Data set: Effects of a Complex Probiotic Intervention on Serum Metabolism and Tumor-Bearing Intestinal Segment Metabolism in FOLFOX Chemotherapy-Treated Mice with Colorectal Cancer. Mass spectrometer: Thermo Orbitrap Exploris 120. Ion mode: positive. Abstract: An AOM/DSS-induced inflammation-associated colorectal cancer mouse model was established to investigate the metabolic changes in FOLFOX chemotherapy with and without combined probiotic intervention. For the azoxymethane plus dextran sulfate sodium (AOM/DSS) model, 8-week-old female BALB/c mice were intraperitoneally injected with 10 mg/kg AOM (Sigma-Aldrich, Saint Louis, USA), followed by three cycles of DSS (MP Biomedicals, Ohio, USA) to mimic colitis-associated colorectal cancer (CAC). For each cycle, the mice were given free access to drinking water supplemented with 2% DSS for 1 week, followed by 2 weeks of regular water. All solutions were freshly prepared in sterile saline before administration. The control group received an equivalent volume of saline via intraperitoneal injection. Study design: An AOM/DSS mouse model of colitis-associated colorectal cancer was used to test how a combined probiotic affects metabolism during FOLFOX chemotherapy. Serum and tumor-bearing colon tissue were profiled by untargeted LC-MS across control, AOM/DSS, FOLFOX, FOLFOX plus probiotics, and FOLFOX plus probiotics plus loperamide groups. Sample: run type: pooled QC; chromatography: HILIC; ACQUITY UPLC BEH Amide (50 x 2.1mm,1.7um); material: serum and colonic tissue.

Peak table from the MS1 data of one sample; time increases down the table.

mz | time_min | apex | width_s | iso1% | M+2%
789.990 | 3.33 | 6.6e5 | 3 | - | -
599.986 | 3.33 | 5.6e5 | 3 | - | -
1165.972 | 3.34 | 2.3e6 | 5 | - | -
105.443 | 3.34 | 1.4e6 | 5 | - | -
582.995 | 3.34 | 1.1e6 | 4 | - | -
418.988 | 3.34 | 9.6e5 | 6 | - | -
1125.974 | 3.34 | 9.1e5 | 5 | - | -
747.002 | 3.34 | 8.8e5 | 4 | - | -
830.993 | 3.34 | 8.1e5 | 3 | - | -
82.664 | 3.34 | 7.5e5 | 5 | - | -
91.776 | 3.34 | 5.8e5 | 4 | - | -
78.220 | 3.34 | 5.5e5 | 4 | - | -
87.332 | 3.34 | 5.1e5 | 4 | - | -
920.464 | 3.35 | 3.3e6 | 6 | - | -
879.462 | 3.35 | 3.0e6 | 6 | - | -
516.986 | 3.35 | 2.9e6 | 7 | - | -
1002.467 | 3.35 | 2.7e6 | 5 | - | -
1043.469 | 3.35 | 1.9e6 | 5 | - | -
104.997 | 3.35 | 1.8e6 | 8 | - | -
1084.971 | 3.35 | 1.1e6 | 4 | - | -
1137.454 | 3.35 | 1.1e6 | 5 | - | -
1043.973 | 3.35 | 1.0e6 | 5 | - | -
555.000 | 3.35 | 1.0e6 | 7 | - | -
906.973 | 3.35 | 8.9e5 | 6 | - | -
756.458 | 3.36 | 3.5e6 | 7 | - | -
1013.947 | 3.36 | 3.4e6 | 3 | - | -
1136.951 | 3.36 | 3.4e6 | 3 | - | -
838.461 | 3.36 | 3.2e6 | 6 | 64 | -
498.469 | 3.36 | 3.2e6 | 7 | 37 | -
633.454 | 3.36 | 3.2e6 | 4 | 41 | -
950.964 | 3.36 | 3.2e6 | 7 | - | -
592.452 | 3.36 | 2.4e6 | 3 | 50 | -
809.440 | 3.36 | 2.3e6 | 3 | - | -
891.443 | 3.36 | 2.3e6 | 3 | 110 | -
1095.949 | 3.36 | 2.2e6 | 3 | - | -
850.442 | 3.36 | 2.1e6 | 3 | - | -
1066.927 | 3.36 | 2.1e6 | 4 | - | -
932.445 | 3.36 | 2.0e6 | 6 | 62 | -
973.448 | 3.36 | 1.9e6 | 3 | 94 | -
1177.952 | 3.36 | 1.8e6 | 3 | - | -
1014.448 | 3.36 | 1.6e6 | 3 | - | -
1107.930 | 3.36 | 1.6e6 | 6 | - | -
1055.450 | 3.36 | 1.4e6 | 3 | 82 | -
1178.456 | 3.36 | 1.1e6 | 3 | - | -
824.970 | 3.36 | 1.1e6 | 4 | - | -
89.883 | 3.36 | 8.5e5 | 4 | - | -
786.954 | 3.37 | 3.4e6 | 5 | 31 | -
742.967 | 3.37 | 3.2e6 | 7 | - | -
704.950 | 3.37 | 3.1e6 | 4 | 26 | -
943.924 | 3.37 | 3.1e6 | 3 | - | -
791.898 | 3.37 | 2.9e6 | 3 | - | -
551.451 | 3.37 | 2.8e6 | 3 | - | -
810.915 | 3.37 | 2.8e6 | 5 | - | -
984.926 | 3.37 | 2.7e6 | 3 | - | -
1078.910 | 3.37 | 2.7e6 | 3 | - | -
727.438 | 3.37 | 2.6e6 | 3 | 126 | -
144.985 | 3.37 | 2.6e6 | 9 | - | -
540.948 | 3.37 | 2.5e6 | 5 | - | -
510.449 | 3.37 | 2.5e6 | 4 | - | -
686.436 | 3.37 | 2.4e6 | 3 | 42 | -
768.439 | 3.37 | 2.4e6 | 3 | - | -
1025.926 | 3.37 | 2.3e6 | 3 | - | -
873.901 | 3.37 | 2.2e6 | 3 | 34 | -
955.905 | 3.37 | 2.0e6 | 3 | - | -
974.923 | 3.37 | 1.7e6 | 4 | - | -
458.945 | 3.37 | 1.7e6 | 5 | - | -
1160.913 | 3.37 | 1.6e6 | 3 | - | -
604.433 | 3.37 | 1.6e6 | 3 | 36 | -
862.422 | 3.37 | 1.6e6 | 3 | - | -
1037.907 | 3.37 | 1.5e6 | 3 | - | -
868.961 | 3.37 | 1.5e6 | 3 | - | -
821.421 | 3.37 | 1.5e6 | 3 | - | -
657.415 | 3.37 | 1.4e6 | 3 | - | -
780.419 | 3.37 | 1.2e6 | 3 | - | -
563.431 | 3.37 | 1.2e6 | 3 | - | -
892.917 | 3.37 | 1.2e6 | 4 | - | -
522.430 | 3.37 | 1.2e6 | 3 | 40 | -
985.427 | 3.37 | 1.2e6 | 3 | - | -
71.660 | 3.37 | 1.1e6 | 4 | - | -
788.933 | 3.37 | 1.1e6 | 3 | - | -
952.941 | 3.37 | 1.0e6 | 3 | - | -
870.939 | 3.37 | 9.9e5 | 5 | - | -
481.428 | 3.37 | 9.5e5 | 3 | - | -
80.771 | 3.37 | 9.0e5 | 5 | - | -
518.966 | 3.37 | 6.1e5 | 4 | - | -
728.913 | 3.38 | 3.4e6 | 4 | 13 | -
574.910 | 3.38 | 3.2e6 | 3 | - | -
709.895 | 3.38 | 3.2e6 | 3 | - | -
533.909 | 3.38 | 3.1e6 | 4 | - | -
462.031 | 3.38 | 2.8e6 | 3 | - | -
492.907 | 3.38 | 2.7e6 | 3 | - | -
544.034 | 3.38 | 2.4e6 | 2 | - | -
627.892 | 3.38 | 2.4e6 | 3 | 18 | -
646.911 | 3.38 | 2.4e6 | 5 | - | -
684.925 | 3.38 | 2.1e6 | 5 | - | -
885.881 | 3.38 | 1.9e6 | 3 | - | -
639.873 | 3.38 | 1.7e6 | 3 | - | -
774.858 | 3.38 | 1.7e6 | 3 | - | -
645.435 | 3.38 | 1.7e6 | 3 | - | -
680.874 | 3.38 | 1.5e6 | 3 | - | -
844.881 | 3.38 | 1.5e6 | 3 | - | -
803.879 | 3.38 | 1.5e6 | 3 | - | -
380.027 | 3.38 | 1.5e6 | 3 | - | -
926.884 | 3.38 | 1.5e6 | 3 | - | -
210.956 | 3.38 | 1.4e6 | 6 | - | -
856.861 | 3.38 | 1.4e6 | 3 | - | -
721.876 | 3.38 | 1.4e6 | 2 | - | -
451.906 | 3.38 | 1.3e6 | 3 | - | -
812.895 | 3.38 | 1.2e6 | 4 | - | -
766.929 | 3.38 | 1.2e6 | 4 | - | -
733.855 | 3.38 | 1.2e6 | 3 | - | -
834.877 | 3.38 | 1.0e6 | 4 | - | -
616.414 | 3.38 | 1.0e6 | 3 | - | -
827.840 | 3.38 | 9.2e5 | 3 | - | -
706.931 | 3.38 | 9.1e5 | 4 | - | -
786.839 | 3.38 | 8.2e5 | 3 | - | -
976.901 | 3.38 | 7.0e5 | 3 | - | -
894.900 | 3.38 | 7.0e5 | 3 | - | -
534.411 | 3.38 | 6.8e5 | 3 | - | -
790.889 | 3.38 | 6.0e5 | 3 | - | -
344.984 | 3.38 | 4.7e5 | 6 | - | -
321.986 | 3.39 | 2.6e6 | 3 | - | -
545.889 | 3.39 | 2.2e6 | 3 | - | -
651.853 | 3.39 | 1.6e6 | 3 | - | -
610.852 | 3.39 | 1.6e6 | 5 | - | -
692.855 | 3.39 | 1.6e6 | 3 | - | -
403.988 | 3.39 | 1.5e6 | 3 | - | -
598.871 | 3.39 | 1.5e6 | 3 | - | -
463.887 | 3.39 | 1.3e6 | 3 | - | -
663.834 | 3.39 | 1.1e6 | 3 | - | -
361.979 | 3.39 | 1.1e6 | 3 | - | -
564.909 | 3.39 | 1.1e6 | 5 | - | -
730.893 | 3.39 | 1.1e6 | 3 | - | -
557.870 | 3.39 | 1.0e6 | 3 | - | -
256.014 | 3.39 | 1.0e6 | 3 | - | -
376.942 | 3.39 | 1.0e6 | 5 | - | -
624.929 | 3.39 | 9.4e5 | 5 | - | -
648.890 | 3.39 | 7.9e5 | 4 | - | -
752.875 | 3.39 | 7.8e5 | 3 | - | -
459.921 | 3.39 | 7.3e5 | 3 | - | -
734.849 | 3.39 | 7.0e5 | 3 | - | -
708.883 | 3.39 | 6.8e5 | 4 | - | -
670.872 | 3.39 | 6.2e5 | 4 | - | -
364.008 | 3.40 | 3.1e6 | 3 | - | -
446.011 | 3.40 | 2.4e6 | 2 | - | -
422.050 | 3.40 | 2.3e6 | 3 | - | -
216.033 | 3.40 | 2.1e6 | 3 | - | -
282.005 | 3.40 | 1.5e6 | 3 | - | -
551.975 | 3.40 | 1.4e6 | 2 | - | -
298.036 | 3.40 | 1.4e6 | 2 | - | -
404.001 | 3.40 | 1.4e6 | 2 | - | -
544.881 | 3.40 | 1.4e6 | 5 | - | -
626.883 | 3.40 | 1.2e6 | 4 | - | -
469.972 | 3.40 | 9.7e5 | 3 | - | -
475.867 | 3.40 | 9.5e5 | 3 | - | -
569.850 | 3.40 | 9.1e5 | 3 | - | -
516.868 | 3.40 | 8.9e5 | 3 | - | -
652.846 | 3.40 | 7.8e5 | 3 | - | -
487.847 | 3.40 | 6.2e5 | 3 | - | -
814.880 | 3.40 | 4.5e5 | 3 | - | -
623.823 | 3.40 | 4.0e5 | 3 | - | -
665.816 | 3.40 | 3.7e5 | 3 | - | -
321.997 | 3.41 | 1.9e6 | 3 | - | -
90.055 | 3.41 | 1.6e6 | 4 | - | -
387.969 | 3.41 | 1.5e6 | 3 | - | -
528.849 | 3.41 | 1.5e6 | 5 | - | -
541.819 | 3.41 | 8.2e5 | 3 | - | -
954.686 | 3.41 | 7.2e5 | 4 | - | -
493.933 | 3.41 | 6.7e5 | 2 | - | -
588.870 | 3.41 | 6.0e5 | 3 | - | -
932.703 | 3.41 | 5.0e5 | 3 | - | -
466.841 | 3.41 | 4.4e5 | 3 | - | -
566.888 | 3.41 | 4.2e5 | 3 | - | -
908.742 | 3.41 | 4.2e5 | 3 | - | -
650.873 | 3.41 | 4.0e5 | 3 | - | -
687.798 | 3.41 | 3.9e5 | 3 | - | -
583.810 | 3.41 | 3.8e5 | 3 | - | -
612.832 | 3.41 | 3.6e5 | 4 | - | -
930.724 | 3.41 | 3.4e5 | 2 | - | -
754.854 | 3.41 | 3.1e5 | 3 | - | -
385.940 | 3.41 | 2.5e5 | 5 | - | -
446.846 | 3.43 | 3.5e6 | 5 | 6 | -
175.119 | 3.43 | 2.7e6 | 3 | - | -
462.877 | 3.43 | 1.8e6 | 5 | - | -
265.111 | 3.43 | 1.1e6 | 12 | - | -
400.903 | 3.43 | 1.0e6 | 5 | - | -
506.868 | 3.43 | 4.8e5 | 5 | - | -
590.849 | 3.43 | 4.6e5 | 5 | - | -
605.792 | 3.43 | 4.5e5 | 3 | - | -
804.758 | 3.43 | 4.3e5 | 4 | - | -
484.885 | 3.43 | 4.3e5 | 4 | - | -
740.779 | 3.43 | 4.2e5 | 3 | - | -
144.927 | 3.43 | 4.0e5 | 9 | - | -
718.798 | 3.43 | 3.7e5 | 4 | - | -
824.761 | 3.43 | 3.7e5 | 3 | - | -
802.780 | 3.43 | 3.6e5 | 3 | - | -
672.852 | 3.43 | 3.0e5 | 4 | - | -
674.836 | 3.43 | 3.0e5 | 4 | - | -
667.793 | 3.43 | 2.8e5 | 3 | - | -
122.071 | 3.43 | 2.8e5 | 2 | - | -
505.893 | 3.43 | 2.7e5 | 3 | - | -
729.792 | 3.43 | 2.6e5 | 3 | - | -
568.868 | 3.43 | 2.6e5 | 3 | - | -
707.810 | 3.43 | 2.4e5 | 4 | - | -
208.938 | 3.43 | 2.4e5 | 3 | - | -
764.739 | 3.43 | 2.3e5 | 4 | - | -
756.840 | 3.43 | 2.2e5 | 2 | - | -
603.819 | 3.43 | 2.2e5 | 3 | - | -
335.926 | 3.43 | 2.1e5 | 3 | - | -
229.962 | 3.43 | 1.3e5 | 3 | - | -
318.900 | 3.44 | 1.1e6 | 5 | - | -
530.828 | 3.44 | 9.7e5 | 5 | - | -
402.882 | 3.44 | 8.6e5 | 5 | - | -
120.102 | 3.44 | 7.1e5 | 13 | - | -
568.842 | 3.44 | 6.8e5 | 5 | - | -
262.981 | 3.44 | 5.5e5 | 9 | - | -
634.815 | 3.44 | 5.5e5 | 5 | - | -
102.091 | 3.44 | 5.0e5 | 5 | - | -
126.103 | 3.44 | 4.5e5 | 9 | - | -
720.775 | 3.44 | 4.2e5 | 5 | - | -
760.793 | 3.44 | 4.2e5 | 5 | - | -
696.816 | 3.44 | 3.1e5 | 4 | - | -
780.801 | 3.44 | 2.9e5 | 5 | - | -
650.842 | 3.44 | 2.8e5 | 3 | - | -
296.918 | 3.44 | 2.6e5 | 3 | - | -
180.978 | 3.44 | 2.5e5 | 11 | - | -
813.773 | 3.44 | 2.4e5 | 3 | - | -
897.758 | 3.44 | 1.8e5 | 3 | - | -
253.924 | 3.44 | 1.5e5 | 12 | - | -
1034.721 | 3.44 | 1.4e5 | 4 | - | -
305.157 | 3.44 | 1.3e5 | 4 | - | -
401.898 | 3.44 | 1.2e5 | 5 | - | -
981.739 | 3.44 | 1.2e5 | 3 | - | -
424.864 | 3.45 | 1.3e6 | 5 | - | -
486.839 | 3.45 | 1.3e6 | 5 | - | -
552.810 | 3.45 | 1.2e6 | 5 | - | -
176.128 | 3.45 | 1.1e6 | 3 | - | -
592.829 | 3.45 | 1.0e6 | 4 | 11 | -
508.847 | 3.45 | 1.0e6 | 5 | - | -
570.846 | 3.45 | 9.5e5 | 5 | 12 | -
676.810 | 3.45 | 9.3e5 | 5 | 12 | -
654.829 | 3.45 | 9.2e5 | 5 | 14 | -
698.795 | 3.45 | 8.9e5 | 5 | 15 | -
614.811 | 3.45 | 8.2e5 | 5 | - | -
163.110 | 3.45 | 7.4e5 | 3 | - | -
636.793 | 3.45 | 7.1e5 | 5 | 15 | -
486.864 | 3.45 | 6.9e5 | 5 | - | -
782.775 | 3.45 | 6.6e5 | 4 | - | -
822.790 | 3.45 | 6.3e5 | 5 | - | -
906.775 | 3.45 | 5.8e5 | 4 | 29 | -
738.811 | 3.45 | 5.6e5 | 4 | 12 | -
632.847 | 3.45 | 5.0e5 | 5 | - | -
658.775 | 3.45 | 4.8e5 | 4 | - | -
319.895 | 3.45 | 4.8e5 | 8 | - | -
716.829 | 3.45 | 4.5e5 | 3 | - | -
266.097 | 3.45 | 4.0e5 | 3 | - | -
125.021 | 3.45 | 3.8e5 | 3 | - | -
592.802 | 3.45 | 3.8e5 | 4 | - | -
928.754 | 3.45 | 3.5e5 | 6 | - | -
844.776 | 3.45 | 3.4e5 | 3 | - | -
800.809 | 3.45 | 3.3e5 | 5 | - | -
968.777 | 3.45 | 3.1e5 | 4 | 28 | -
358.892 | 3.45 | 3.1e5 | 4 | - | -
548.865 | 3.45 | 2.9e5 | 4 | - | -
464.882 | 3.45 | 2.8e5 | 4 | - | -
950.740 | 3.45 | 2.6e5 | 3 | - | -
875.775 | 3.45 | 2.6e5 | 3 | - | -
1012.740 | 3.45 | 2.6e5 | 3 | - | -
948.767 | 3.45 | 2.4e5 | 3 | - | -
252.928 | 3.45 | 2.4e5 | 5 | - | -
833.784 | 3.45 | 2.4e5 | 3 | - | -
749.801 | 3.45 | 2.3e5 | 4 | - | -
791.793 | 3.45 | 2.2e5 | 3 | - | -
917.766 | 3.45 | 2.2e5 | 3 | - | -
853.794 | 3.45 | 2.1e5 | 3 | - | -
1158.725 | 3.45 | 2.1e5 | 3 | - | -
864.785 | 3.45 | 2.0e5 | 3 | - | -
866.760 | 3.45 | 1.9e5 | 3 | - | -
926.781 | 3.45 | 1.9e5 | 3 | - | -
1032.749 | 3.45 | 1.8e5 | 3 | - | -
526.884 | 3.45 | 1.8e5 | 4 | - | -
1043.739 | 3.45 | 1.7e5 | 3 | - | -
895.785 | 3.45 | 1.7e5 | 3 | - | -
441.891 | 3.45 | 1.6e5 | 5 | - | -
630.869 | 3.45 | 1.6e5 | 4 | - | -
742.756 | 3.45 | 1.6e5 | 3 | - | -
1001.751 | 3.45 | 1.5e5 | 3 | - | -
1180.703 | 3.45 | 1.5e5 | 3 | - | -
1056.703 | 3.45 | 1.4e5 | 3 | - | -
1116.732 | 3.45 | 1.3e5 | 3 | - | -
937.777 | 3.45 | 1.2e5 | 3 | - | -
1085.732 | 3.45 | 1.2e5 | 3 | - | -
979.767 | 3.45 | 8.7e4 | 3 | - | -
929.256 | 3.45 | 8.1e4 | 3 | - | -
103.039 | 3.46 | 7.5e5 | 3 | - | -
990.759 | 3.46 | 4.8e5 | 3 | 21 | -
118.061 | 3.46 | 4.8e5 | 6 | - | -
1052.760 | 3.46 | 3.5e5 | 3 | 35 | -
359.888 | 3.46 | 3.4e5 | 7 | - | -
1074.742 | 3.46 | 3.2e5 | 4 | - | -
1136.742 | 3.46 | 2.4e5 | 4 | - | -
465.852 | 3.46 | 2.3e5 | 4 | - | -
959.757 | 3.46 | 2.0e5 | 3 | - | -
531.824 | 3.46 | 1.7e5 | 3 | - | -
85.028 | 3.46 | 1.7e5 | 3 | - | -
302.974 | 3.46 | 1.5e5 | 6 | - | -
250.892 | 3.46 | 1.5e5 | 12 | - | -
1096.720 | 3.46 | 1.4e5 | 5 | - | -
823.295 | 3.46 | 1.3e5 | 3 | - | -
966.797 | 3.46 | 1.3e5 | 3 | - | -
1134.762 | 3.46 | 1.2e5 | 3 | - | -
778.829 | 3.46 | 9.8e4 | 2 | - | -
396.848 | 3.46 | 9.2e4 | 6 | - | -
865.285 | 3.46 | 8.6e4 | 3 | - | -
203.139 | 3.47 | 4.0e5 | 3 | - | -
425.859 | 3.47 | 2.6e5 | 6 | - | -
290.884 | 3.47 | 1.8e5 | 12 | - | -
356.856 | 3.47 | 1.5e5 | 6 | - | -
292.876 | 3.47 | 1.2e5 | 2 | - | -
885.792 | 3.47 | 1.0e5 | 3 | - | -
332.869 | 3.47 | 8.7e4 | 3 | - | -
342.191 | 3.48 | 1.6e5 | 7 | - | -
526.431 | 3.48 | 7.8e4 | 16 | - | -
198.124 | 3.49 | 1.3e5 | 15 | - | -
217.105 | 3.49 | 1.0e5 | 7 | - | -
204.134 | 3.49 | 7.7e4 | 15 | - | -
116.082 | 3.50 | 3.5e6 | 7 | 4 | -
330.191 | 3.50 | 1.5e6 | 2 | 17 | -
99.055 | 3.50 | 1.3e6 | 8 | - | -
204.123 | 3.50 | 2.7e5 | 18 | - | -
125.082 | 3.50 | 1.7e5 | 13 | - | -
388.233 | 3.50 | 9.9e4 | 2 | - | -
170.033 | 3.50 | 6.5e4 | 5 | - | -
288.075 | 3.52 | 1.3e6 | 3 | - | -
130.097 | 3.52 | 9.6e5 | 16 | 5 | -
310.056 | 3.52 | 8.2e5 | 2 | - | -
76.076 | 3.52 | 6.3e5 | 14 | - | -
332.038 | 3.52 | 5.2e5 | 2 | - | -
255.097 | 3.52 | 4.1e5 | 9 | - | -
344.207 | 3.52 | 4.0e5 | 4 | 17 | -
270.064 | 3.52 | 3.5e5 | 3 | - | -
70.065 | 3.52 | 3.3e5 | 16 | - | -
123.055 | 3.52 | 2.5e5 | 9 | - | -
75.055 | 3.52 | 1.3e5 | 10 | - | -
133.074 | 3.52 | 1.1e5 | 5 | - | -
203.053 | 3.52 | 1.1e5 | 7 | - | -
173.071 | 3.52 | 1.0e5 | 16 | - | -
173.128 | 3.52 | 9.4e4 | 4 | - | -
153.063 | 3.52 | 8.9e4 | 11 | - | -
132.082 | 3.52 | 8.8e4 | 5 | - | -
273.181 | 3.52 | 8.6e4 | 3 | - | -
188.128 | 3.52 | 8.3e4 | 15 | - | -
186.149 | 3.52 | 7.2e4 | 8 | - | -
109.076 | 3.52 | 6.8e4 | 15 | - | -
132.083 | 3.52 | 6.3e4 | 7 | - | -
129.066 | 3.53 | 2.8e6 | 4 | 6 | -
175.108 | 3.53 | 5.2e5 | 7 | - | -
111.055 | 3.53 | 2.6e5 | 15 | - | -
197.090 | 3.53 | 2.2e5 | 6 | - | -
143.082 | 3.53 | 1.6e5 | 12 | - | -
261.144 | 3.53 | 1.5e5 | 7 | - | -
85.076 | 3.53 | 1.2e5 | 20 | - | -
199.119 | 3.53 | 1.1e5 | 5 | - | -
259.092 | 3.53 | 9.8e4 | 7 | - | -
190.097 | 3.53 | 8.6e4 | 16 | - | -
134.081 | 3.53 | 8.2e4 | 15 | - | -
332.207 | 3.54 | 5.0e5 | 2 | - | -
365.105 | 3.54 | 4.2e5 | 3 | - | -
127.098 | 3.54 | 1.8e5 | 13 | - | -
71.060 | 3.54 | 1.2e5 | 9 | - | -
340.175 | 3.54 | 8.1e4 | 2 | - | -
124.087 | 3.54 | 7.8e4 | 9 | - | -
367.143 | 3.56 | 6.2e5 | 4 | - | -
156.102 | 3.56 | 3.1e5 | 3 | - | -
143.118 | 3.56 | 2.7e5 | 7 | - | -
278.076 | 3.56 | 2.6e5 | 10 | - | -
132.066 | 3.56 | 2.4e5 | 15 | - | -
362.217 | 3.56 | 2.3e5 | 2 | - | -
143.093 | 3.56 | 2.0e5 | 13 | - | -
99.092 | 3.56 | 1.3e5 | 28 | - | -
246.133 | 3.56 | 1.1e5 | 15 | - | -
81.045 | 3.56 | 8.8e4 | 15 | - | -
142.086 | 3.56 | 6.2e4 | 13 | - | -
256.094 | 3.57 | 8.3e5 | 9 | 10 | -
190.144 | 3.57 | 4.6e5 | 4 | - | -
406.132 | 3.57 | 2.5e5 | 3 | - | -
250.178 | 3.57 | 2.0e5 | 15 | - | -
188.082 | 3.57 | 1.4e5 | 15 | - | -
98.071 | 3.57 | 1.2e5 | 15 | - | -
429.210 | 3.57 | 1.2e5 | 14 | 25 | -
231.145 | 3.57 | 1.2e5 | 3 | - | -
180.102 | 3.57 | 7.3e4 | 5 | - | -
281.150 | 3.58 | 6.0e5 | 3 | - | -
102.066 | 3.58 | 1.4e5 | 13 | - | -
197.103 | 3.58 | 1.4e5 | 4 | - | -
316.188 | 3.58 | 7.4e4 | 12 | - | -
290.269 | 3.58 | 7.4e4 | 15 | - | -
117.066 | 3.60 | 1.1e6 | 6 | 7 | -
122.076 | 3.60 | 6.1e5 | 5 | - | -
144.982 | 3.60 | 5.1e5 | 16 | - | -
